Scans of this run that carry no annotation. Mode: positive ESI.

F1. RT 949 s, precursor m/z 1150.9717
[155.0695 0.01] [1150.9717 1.00]

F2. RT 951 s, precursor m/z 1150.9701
[1150.4695 0.85] [1150.9716 1.00]

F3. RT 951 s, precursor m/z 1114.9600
[155.0697 0.01] [1114.9615 1.00]

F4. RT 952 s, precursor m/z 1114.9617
[1114.4619 0.87] [1114.9634 1.00]

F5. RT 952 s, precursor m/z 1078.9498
[1078.4485 0.91] [1078.9502 1.00]

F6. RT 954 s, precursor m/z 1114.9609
[1114.4600 0.89] [1114.9615 1.00]

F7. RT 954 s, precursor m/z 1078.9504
[1078.4502 0.92] [1078.9514 1.00]

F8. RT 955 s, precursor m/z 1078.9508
[1078.4484 0.84] [1078.9515 1.00]

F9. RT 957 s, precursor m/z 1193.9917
[1193.4915 0.78] [1193.9949 1.00]

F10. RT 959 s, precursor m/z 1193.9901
[1193.4906 0.87] [1193.9922 1.00]

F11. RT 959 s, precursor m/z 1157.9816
[1157.4788 0.86] [1157.9824 1.00]

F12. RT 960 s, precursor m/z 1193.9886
[1193.4896 0.82] [1193.9913 1.00]

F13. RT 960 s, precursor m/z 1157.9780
[1157.4768 0.86] [1157.9785 1.00]

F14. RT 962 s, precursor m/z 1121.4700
[1121.4690 1.00]

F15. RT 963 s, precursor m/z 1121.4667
[155.0694 0.02] [1121.4701 1.00]

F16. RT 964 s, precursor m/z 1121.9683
[1121.4688 0.86] [1121.9701 1.00]

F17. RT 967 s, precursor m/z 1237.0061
[1236.5060 0.79] [1237.0092 1.00]

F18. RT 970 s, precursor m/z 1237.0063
[1236.5094 0.81] [1237.0105 1.00]

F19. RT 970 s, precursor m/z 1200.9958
[1200.4963 0.79] [1200.9994 1.00]

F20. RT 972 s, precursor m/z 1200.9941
[1200.4982 0.86] [1200.9982 1.00]

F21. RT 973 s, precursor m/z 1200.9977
[1200.4954 0.82] [1200.9979 1.00]

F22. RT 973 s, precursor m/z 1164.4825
[1164.4861 1.00]

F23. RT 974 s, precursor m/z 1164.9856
[1164.4862 0.87] [1164.9883 1.00]

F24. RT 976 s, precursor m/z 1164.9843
[1164.4856 0.79] [1164.9860 1.00]

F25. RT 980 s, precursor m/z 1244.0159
[1243.5164 0.79] [1244.0195 1.00]

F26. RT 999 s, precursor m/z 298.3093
[88.0746 0.04] [102.0900 0.12] [116.1057 0.06] [298.3100 1.00]

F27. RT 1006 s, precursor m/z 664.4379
[662.4399 0.06] [664.4363 1.00]

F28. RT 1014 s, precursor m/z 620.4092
[540.0107 0.05] [620.4078 1.00]

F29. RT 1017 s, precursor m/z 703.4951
[184.0729 0.14] [563.5009 0.04] [703.4966 1.00]

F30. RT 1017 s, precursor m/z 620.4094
[312.3272 0.05] [620.4105 1.00]

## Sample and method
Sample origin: Burkholderia cenocepacia
Acquired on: impact II
Strain: J2315
Method: positive mode, impact II
Medium: synthetic CF sputum medium (SCFM2)
Data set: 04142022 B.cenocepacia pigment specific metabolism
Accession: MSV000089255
